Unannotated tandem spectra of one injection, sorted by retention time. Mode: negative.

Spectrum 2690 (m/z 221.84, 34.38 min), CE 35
176.04; 38
178.21; 223
187.24; 50
192.08; 48
203.40; 790
204.02; 999
204.79; 59

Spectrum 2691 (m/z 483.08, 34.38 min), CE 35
311.22; 197
339.14; 537
415.03; 370
419.66; 152
436.34; 164
454.40; 231
464.88; 920
465.80; 251
474.27; 403
483.10; 999

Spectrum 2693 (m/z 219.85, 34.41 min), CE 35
157.24; 50
172.91; 26
175.78; 56
183.04; 44
183.96; 38
201.06; 527
201.91; 999
203.23; 51
205.00; 110
219.96; 107

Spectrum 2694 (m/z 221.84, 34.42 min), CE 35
123.16; 14
175.99; 51
177.77; 70
181.82; 50
183.84; 12
185.76; 18
203.84; 999
205.93; 54
206.77; 51
221.90; 36

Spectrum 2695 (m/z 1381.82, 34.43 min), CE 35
1381.37; 999

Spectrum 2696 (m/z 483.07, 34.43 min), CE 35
328.22; 388
339.35; 531
398.04; 429
406.16; 461
436.53; 682
437.22; 669
459.70; 261
465.15; 652
473.03; 999
482.83; 325

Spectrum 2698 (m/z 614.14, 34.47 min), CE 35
546.68; 297
565.73; 342
567.95; 999
571.25; 280
590.73; 268
595.89; 360
597.32; 360
605.01; 490

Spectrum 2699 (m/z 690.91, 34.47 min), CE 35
644.85; 522
646.42; 999
648.99; 181
652.93; 372
655.17; 829
662.86; 659
671.65; 468
672.82; 248
675.74; 567
690.84; 305

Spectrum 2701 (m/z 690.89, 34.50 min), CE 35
616.92; 372
628.06; 271
635.45; 721
644.58; 999
664.09; 391
667.48; 251
668.99; 299
672.93; 527
681.80; 861
682.46; 612

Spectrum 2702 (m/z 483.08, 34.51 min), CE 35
334.43; 999
386.16; 674
419.04; 646
421.06; 696
436.94; 679
438.08; 535
459.97; 467
464.74; 539
466.15; 512
482.86; 495

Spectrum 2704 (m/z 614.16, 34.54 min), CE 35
423.20; 459
546.82; 355
551.61; 638
568.02; 407
568.88; 529
569.83; 378
570.77; 538
573.30; 341
575.97; 999
591.83; 566

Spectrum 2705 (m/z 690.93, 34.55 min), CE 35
346.13; 235
406.37; 304
605.51; 100
623.08; 386
633.68; 999
635.72; 287
644.86; 735
672.80; 681
682.55; 220
690.78; 358

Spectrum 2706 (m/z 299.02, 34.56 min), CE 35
179.59; 15
197.26; 18
207.22; 19
227.10; 15
230.99; 12
236.92; 20
252.97; 999
255.19; 24
281.04; 102
283.21; 30

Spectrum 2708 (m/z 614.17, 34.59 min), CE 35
472.57; 201
489.85; 704
492.96; 124
568.03; 999
571.08; 329
594.57; 112
596.21; 105
596.92; 182
599.14; 172
604.53; 619

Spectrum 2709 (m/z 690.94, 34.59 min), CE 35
546.29; 421
583.17; 206
602.41; 441
624.40; 253
645.24; 999
661.82; 325
669.32; 122
672.75; 810
677.66; 152
690.82; 575

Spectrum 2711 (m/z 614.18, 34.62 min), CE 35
542.03; 312
545.97; 999
567.82; 990
582.16; 253
589.74; 262
594.86; 289
595.94; 857
596.79; 482
605.33; 820
613.97; 883

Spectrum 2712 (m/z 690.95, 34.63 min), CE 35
557.69; 523
606.61; 312
616.58; 314
643.89; 376
644.64; 315
647.53; 569
654.74; 415
672.83; 734
681.40; 850
690.72; 999

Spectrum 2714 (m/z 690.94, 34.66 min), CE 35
578.78; 214
601.14; 143
619.16; 104
628.34; 70
644.85; 999
663.71; 120
672.60; 382
690.75; 157

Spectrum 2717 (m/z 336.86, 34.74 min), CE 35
190.91; 816
206.86; 36
237.13; 57
245.05; 49
262.72; 89
275.19; 31
291.01; 246
292.85; 999
300.03; 63
318.70; 123

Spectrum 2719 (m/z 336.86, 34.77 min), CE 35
146.87; 116
190.88; 999
262.92; 48
291.01; 87
292.93; 773
301.02; 11
318.69; 14

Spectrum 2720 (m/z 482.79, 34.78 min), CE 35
190.75; 25
292.84; 124
336.35; 122
336.96; 999
368.99; 31
434.00; 28
436.12; 97
436.94; 114
438.99; 57
465.08; 43

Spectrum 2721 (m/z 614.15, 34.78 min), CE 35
424.40; 144
468.98; 659
531.02; 151
539.62; 543
554.01; 322
567.77; 841
568.83; 999
570.25; 133
588.90; 253
596.13; 235

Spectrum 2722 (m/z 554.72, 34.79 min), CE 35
339.41; 85
408.98; 676
451.92; 110
480.78; 999
498.05; 177
508.41; 90
509.14; 219
518.06; 165
536.36; 215
537.10; 161

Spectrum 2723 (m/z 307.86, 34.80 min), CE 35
215.96; 37
219.86; 56
261.08; 354
261.96; 151
263.21; 170
263.91; 999
269.98; 38
272.12; 58
289.06; 150
289.90; 85

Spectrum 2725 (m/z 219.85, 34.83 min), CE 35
130.09; 53
175.23; 40
181.96; 26
184.17; 26
201.13; 999
201.96; 994
203.10; 102
203.97; 26
204.70; 102
219.99; 99

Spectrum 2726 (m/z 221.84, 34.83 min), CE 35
137.03; 25
157.84; 31
176.13; 57
178.03; 365
191.02; 43
202.11; 68
203.26; 333
203.91; 999
205.98; 55

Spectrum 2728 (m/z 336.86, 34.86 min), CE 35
191.00; 418
229.37; 128
245.18; 154
268.79; 142
290.00; 221
291.14; 999
292.73; 523
300.46; 212
318.16; 125
319.41; 351

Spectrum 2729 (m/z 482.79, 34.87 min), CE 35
336.89; 336
435.96; 999
437.17; 379
438.73; 249
452.94; 132
464.22; 818
465.08; 361
473.03; 173
473.83; 390
482.92; 148

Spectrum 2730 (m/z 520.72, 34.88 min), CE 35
429.96; 122
444.90; 207
448.76; 106
452.72; 209
473.68; 173
474.67; 999
475.39; 313
497.83; 120
512.44; 410
520.81; 161

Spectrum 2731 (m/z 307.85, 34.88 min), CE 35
215.94; 157
235.87; 101
261.04; 762
262.00; 353
263.91; 999
269.08; 71
272.01; 277
289.07; 316
289.94; 203
292.35; 62

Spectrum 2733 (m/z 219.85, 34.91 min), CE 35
148.98; 32
173.04; 70
175.15; 113
175.82; 114
184.24; 53
192.15; 66
201.21; 920
201.88; 999
204.89; 158
219.96; 44

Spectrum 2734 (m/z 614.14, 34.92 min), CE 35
496.77; 321
514.32; 660
528.23; 337
540.87; 451
546.99; 267
552.06; 876
567.92; 454
586.67; 999
597.18; 546
600.25; 454

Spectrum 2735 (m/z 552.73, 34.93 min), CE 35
311.01; 218
404.89; 395
468.87; 151
478.21; 624
508.67; 179
509.45; 248
511.01; 173
534.59; 999
536.03; 634
543.87; 515

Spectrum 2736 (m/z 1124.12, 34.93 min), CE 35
1060.83; 599
1117.47; 999
1123.99; 357

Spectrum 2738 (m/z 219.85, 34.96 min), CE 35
148.19; 20
154.05; 38
163.04; 34
175.21; 66
176.05; 15
190.91; 40
201.59; 999
202.53; 16
205.08; 46
219.86; 108

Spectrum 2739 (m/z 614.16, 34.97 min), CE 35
424.32; 368
552.93; 371
567.84; 525
571.74; 491
580.36; 289
590.68; 999
595.61; 595
596.61; 710
600.85; 150
613.78; 710

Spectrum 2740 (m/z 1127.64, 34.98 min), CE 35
929.32; 340
1023.84; 999
1086.47; 249
1108.29; 591

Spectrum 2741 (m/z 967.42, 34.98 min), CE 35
784.72; 373
806.21; 233
807.31; 713
859.91; 908
898.69; 278
921.90; 161
952.35; 999

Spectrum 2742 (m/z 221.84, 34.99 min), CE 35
161.08; 38
166.81; 33
175.95; 74
178.07; 99
201.99; 29
202.96; 111
203.80; 999
204.83; 28
205.91; 154
222.04; 40

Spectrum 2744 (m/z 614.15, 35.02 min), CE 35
300.15; 109
550.11; 136
557.47; 143
561.06; 162
568.13; 399
569.65; 182
582.32; 380
590.86; 91
595.97; 999
596.60; 218

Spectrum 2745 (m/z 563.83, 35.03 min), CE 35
203.15; 182
269.00; 243
350.23; 137
445.58; 219
500.36; 206
503.20; 262
517.82; 798
519.87; 193
545.95; 406
554.89; 999

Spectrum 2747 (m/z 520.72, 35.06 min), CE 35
303.18; 121
431.69; 216
435.82; 686
452.89; 309
473.93; 242
475.04; 999
476.37; 461
476.98; 138
489.58; 186
502.97; 317

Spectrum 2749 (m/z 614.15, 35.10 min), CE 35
497.11; 259
526.18; 404
529.90; 356
567.61; 500
570.08; 397
570.89; 328
583.13; 518
590.72; 513
595.55; 999
600.89; 427

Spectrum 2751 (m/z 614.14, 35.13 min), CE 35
268.43; 604
473.06; 174
547.38; 341
551.80; 435
567.60; 463
568.30; 881
595.88; 999
597.25; 285
598.48; 357
604.37; 195

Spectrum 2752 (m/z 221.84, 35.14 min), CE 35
145.96; 51
177.88; 78
184.97; 12
185.89; 35
193.05; 95
203.81; 999
207.08; 72
221.76; 35

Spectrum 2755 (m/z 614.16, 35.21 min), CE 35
376.08; 51
486.14; 138
523.77; 97
525.96; 206
567.88; 149
569.03; 303
574.71; 197
577.82; 227
585.48; 210
595.79; 999

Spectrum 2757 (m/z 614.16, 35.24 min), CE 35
504.41; 378
543.06; 311
550.01; 355
567.83; 380
568.72; 999
570.09; 258
586.63; 367
589.90; 253
597.14; 289
614.49; 216

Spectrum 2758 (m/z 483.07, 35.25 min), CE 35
336.76; 399
396.85; 190
398.04; 180
436.99; 377
439.53; 627
454.77; 488
463.98; 450
464.93; 762
465.90; 999
473.38; 245

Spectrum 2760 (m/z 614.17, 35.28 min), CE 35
263.95; 443
544.64; 258
551.07; 241
551.73; 320
552.96; 922
567.85; 299
577.78; 999
595.48; 541
596.93; 617
606.05; 409

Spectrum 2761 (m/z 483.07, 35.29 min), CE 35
392.90; 999
410.74; 505
414.93; 309
419.16; 397
420.16; 274
427.81; 615
437.45; 827
465.03; 519
466.46; 390
473.07; 725

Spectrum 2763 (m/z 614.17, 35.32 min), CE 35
419.64; 386
490.47; 148
523.96; 365
524.86; 274
556.77; 195
563.10; 103
567.91; 999
595.89; 829
596.95; 141
604.41; 549

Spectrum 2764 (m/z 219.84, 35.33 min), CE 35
126.69; 53
151.11; 23
172.86; 23
176.06; 25
189.90; 24
201.23; 999
201.99; 793
203.02; 47
204.78; 49
219.83; 61

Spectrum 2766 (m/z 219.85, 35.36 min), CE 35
126.06; 18
173.11; 65
174.45; 42
175.40; 115
176.12; 60
201.31; 999
201.94; 690
202.63; 63
203.29; 28
219.81; 87

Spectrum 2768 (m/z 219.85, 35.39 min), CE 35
82.72; 22
142.96; 55
145.33; 45
159.25; 38
175.83; 49
201.34; 999
201.95; 863
203.19; 27
205.01; 27
220.05; 70

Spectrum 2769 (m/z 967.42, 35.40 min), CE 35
807.36; 78
882.69; 167
895.08; 209
905.83; 999
923.51; 202
926.69; 107
947.44; 309
948.96; 337

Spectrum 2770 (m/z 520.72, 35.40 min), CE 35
315.91; 147
414.71; 69
458.18; 155
475.03; 257
502.89; 999
505.95; 104
512.14; 574

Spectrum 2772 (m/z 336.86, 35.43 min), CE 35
145.00; 20
146.98; 121
176.87; 24
190.94; 999
263.03; 89
290.99; 174
292.94; 782
309.06; 36
318.31; 19
319.15; 132

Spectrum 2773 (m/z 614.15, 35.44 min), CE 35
512.29; 244
540.81; 151
567.57; 338
568.96; 96
570.73; 817
586.62; 80
604.04; 999
605.91; 409
614.01; 301

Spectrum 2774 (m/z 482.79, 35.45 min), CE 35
334.69; 73
336.89; 999
386.35; 272
435.91; 237
436.91; 186
438.95; 138
455.03; 86
463.85; 104
464.97; 222
473.51; 211

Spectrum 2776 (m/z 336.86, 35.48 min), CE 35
147.03; 55
190.92; 621
208.27; 62
241.17; 72
263.02; 122
291.05; 943
292.17; 144
292.96; 999
301.27; 180
319.14; 338

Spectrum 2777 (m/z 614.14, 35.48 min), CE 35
443.42; 296
525.61; 999
538.84; 919
546.02; 194
567.46; 626
576.61; 179
591.87; 714
594.72; 423
596.13; 850
599.95; 258

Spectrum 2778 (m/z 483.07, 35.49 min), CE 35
337.16; 197
398.77; 329
408.43; 278
424.21; 169
425.44; 333
436.99; 929
438.79; 291
464.82; 999
468.69; 182
473.39; 426

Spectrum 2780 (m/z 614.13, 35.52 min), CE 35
353.02; 362
529.94; 395
539.55; 589
544.89; 280
578.48; 519
583.72; 294
591.48; 999
595.58; 414
597.00; 377
599.97; 256

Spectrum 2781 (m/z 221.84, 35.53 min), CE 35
133.73; 56
162.77; 21
176.98; 138
178.16; 318
203.70; 999
204.43; 13
206.05; 311
207.05; 27
221.84; 23

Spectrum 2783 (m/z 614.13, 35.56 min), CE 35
500.92; 54
545.89; 158
549.95; 175
553.28; 62
554.90; 63
556.12; 146
567.72; 999
574.92; 77
603.47; 117
606.39; 118

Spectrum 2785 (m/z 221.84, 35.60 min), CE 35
117.71; 17
150.10; 81
176.32; 47
177.82; 144
186.12; 23
203.27; 211
203.95; 999
205.73; 35
207.03; 129
221.78; 259

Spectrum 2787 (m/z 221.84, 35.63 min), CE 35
119.00; 14
175.80; 102
177.07; 36
177.96; 22
190.11; 29
203.81; 999
205.04; 63
222.02; 133

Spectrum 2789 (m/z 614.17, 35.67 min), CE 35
516.70; 258
551.96; 284
567.72; 298
569.64; 999
570.59; 430
580.83; 365
592.26; 410
595.69; 738
596.42; 450
606.11; 830

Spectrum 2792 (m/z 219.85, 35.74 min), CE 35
128.88; 29
173.09; 26
174.07; 40
175.83; 130
177.10; 33
190.15; 48
201.25; 875
201.89; 999
204.98; 97
219.88; 73

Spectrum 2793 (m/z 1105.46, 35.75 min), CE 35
978.77; 103
994.15; 999
1036.52; 386
1070.58; 500
1086.32; 242
1088.61; 58
1105.28; 421

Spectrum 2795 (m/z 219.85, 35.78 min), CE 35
127.14; 24
174.04; 30
175.10; 125
175.96; 36
200.99; 285
201.83; 999
202.44; 46
203.54; 15
204.97; 16
219.72; 92

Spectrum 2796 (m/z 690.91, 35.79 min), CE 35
594.79; 385
623.29; 480
632.83; 385
645.16; 287
648.06; 703
663.50; 230
668.23; 283
672.75; 387
691.03; 999

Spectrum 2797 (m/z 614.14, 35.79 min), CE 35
512.52; 99
521.63; 173
543.17; 100
567.92; 999
579.31; 147
593.56; 108
595.87; 303
597.23; 222
599.65; 115
605.34; 157

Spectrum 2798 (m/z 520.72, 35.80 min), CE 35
408.24; 242
421.03; 403
452.91; 467
458.01; 270
467.97; 344
476.28; 999
477.68; 270
485.02; 337
490.77; 351
508.68; 239

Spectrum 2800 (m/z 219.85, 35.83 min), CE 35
80.95; 14
173.05; 36
173.86; 25
175.85; 162
181.93; 22
200.14; 15
201.15; 687
201.85; 999
204.94; 94
219.83; 70

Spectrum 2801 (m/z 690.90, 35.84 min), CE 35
557.44; 532
565.04; 255
622.77; 241
644.19; 517
644.95; 999
645.65; 143
647.28; 131
672.29; 999
690.79; 211

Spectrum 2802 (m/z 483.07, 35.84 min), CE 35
393.00; 610
398.07; 296
425.83; 315
436.15; 624
437.07; 999
446.88; 322
464.65; 634
466.06; 390
473.88; 295
480.95; 303

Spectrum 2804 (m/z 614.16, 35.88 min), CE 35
489.50; 932
526.13; 499
541.96; 333
567.81; 999
577.67; 291
592.77; 230
595.57; 839
596.77; 735
599.85; 408
614.36; 264

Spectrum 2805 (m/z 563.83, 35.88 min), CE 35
272.17; 146
501.55; 169
518.11; 719
519.11; 110
519.76; 428
528.15; 259
530.96; 135
540.44; 483
541.92; 513
545.84; 999

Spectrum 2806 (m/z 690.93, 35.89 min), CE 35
333.04; 158
442.12; 416
599.23; 161
602.75; 103
628.04; 452
647.40; 74
658.89; 381
675.85; 294
682.13; 999
690.82; 390

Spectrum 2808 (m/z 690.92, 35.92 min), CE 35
323.26; 687
514.38; 999
589.43; 618
599.86; 286
632.68; 561
644.90; 419
645.72; 238
646.71; 199
672.32; 330
677.16; 144

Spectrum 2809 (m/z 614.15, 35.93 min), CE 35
483.30; 195
518.03; 286
523.62; 213
547.07; 999
567.63; 865
586.87; 552
590.23; 167
591.70; 183
593.05; 646
613.90; 259

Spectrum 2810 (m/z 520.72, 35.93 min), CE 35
286.01; 338
391.67; 999
431.00; 198
447.21; 311
462.31; 158
464.25; 289
474.85; 767
493.18; 348
502.38; 153
511.33; 361

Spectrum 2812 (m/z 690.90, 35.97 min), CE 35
304.98; 57
610.34; 166
616.15; 180
622.92; 479
644.71; 448
667.75; 606
671.84; 275
672.54; 57
681.65; 999

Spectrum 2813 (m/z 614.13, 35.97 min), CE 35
528.66; 192
551.96; 724
552.79; 244
568.02; 999
570.99; 672
586.75; 194
590.91; 500
595.75; 821
599.90; 330
613.85; 269

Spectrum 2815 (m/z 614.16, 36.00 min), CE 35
358.10; 228
518.24; 396
551.98; 104
567.80; 639
569.50; 999
577.95; 524
595.74; 386
606.24; 194

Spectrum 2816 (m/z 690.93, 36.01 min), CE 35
512.79; 206
619.75; 163
644.76; 999
647.02; 619
650.29; 386
670.68; 141
673.30; 206
682.50; 446

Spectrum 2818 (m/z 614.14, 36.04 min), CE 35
269.23; 84
484.06; 183
518.10; 384
523.36; 78
526.15; 280
529.00; 120
560.93; 185
568.08; 360
596.79; 999
605.35; 297

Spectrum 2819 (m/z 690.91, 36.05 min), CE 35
340.14; 474
598.69; 694
622.83; 956
644.87; 689
660.86; 839
667.36; 999
671.64; 424
672.35; 859

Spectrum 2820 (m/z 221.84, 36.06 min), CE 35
175.12; 69
176.09; 88
177.18; 55
177.91; 118
203.13; 188
203.80; 999
204.90; 51
205.99; 17
207.06; 41
221.86; 25

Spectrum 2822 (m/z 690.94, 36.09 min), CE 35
341.32; 257
535.09; 216
568.91; 386
609.63; 286
618.98; 469
626.93; 210
644.79; 908
656.68; 526
668.14; 999
672.99; 458

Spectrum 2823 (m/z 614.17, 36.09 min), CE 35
484.03; 170
524.14; 173
545.72; 181
550.03; 179
553.03; 169
560.16; 185
585.42; 999
590.80; 288
592.19; 469
597.14; 160

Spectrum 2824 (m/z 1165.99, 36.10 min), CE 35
787.29; 96
906.26; 355
1006.22; 999
1135.11; 129
1148.71; 61

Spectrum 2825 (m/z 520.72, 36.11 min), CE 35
433.46; 444
452.97; 369
458.82; 380
462.99; 394
474.29; 387
477.26; 470
483.96; 723
485.39; 530
501.46; 999
503.23; 976

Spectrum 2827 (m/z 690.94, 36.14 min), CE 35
589.61; 555
602.62; 158
647.96; 110
649.13; 212
658.75; 650
668.40; 193
671.48; 999
672.86; 444
673.64; 307
676.26; 235

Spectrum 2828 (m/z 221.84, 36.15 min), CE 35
92.86; 35
127.14; 57
176.02; 44
176.93; 106
178.00; 216
183.69; 57
203.35; 999
204.02; 694
206.24; 25
221.87; 188

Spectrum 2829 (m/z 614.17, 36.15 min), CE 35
344.09; 174
548.02; 758
567.21; 221
567.94; 550
568.91; 999
570.22; 890
583.73; 332
593.53; 549
596.07; 343
604.98; 743

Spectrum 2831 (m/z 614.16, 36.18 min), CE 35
551.82; 455
555.78; 357
559.02; 211
568.28; 999
577.89; 218
595.61; 185
596.82; 336
604.81; 522

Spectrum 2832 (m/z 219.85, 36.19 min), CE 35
153.25; 17
160.11; 20
172.75; 16
175.27; 38
184.08; 14
187.27; 30
201.08; 696
201.93; 999
205.12; 43
219.89; 46

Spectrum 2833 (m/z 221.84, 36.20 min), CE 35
71.15; 119
157.83; 24
176.10; 51
177.06; 35
178.02; 278
180.19; 60
185.18; 27
203.77; 999
204.58; 30
221.98; 47

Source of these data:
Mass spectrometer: LTQ-FT (Thermo Fisher Scientific)
This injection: blank or medium control
Project: LC-MS analysis of parsley
Accession: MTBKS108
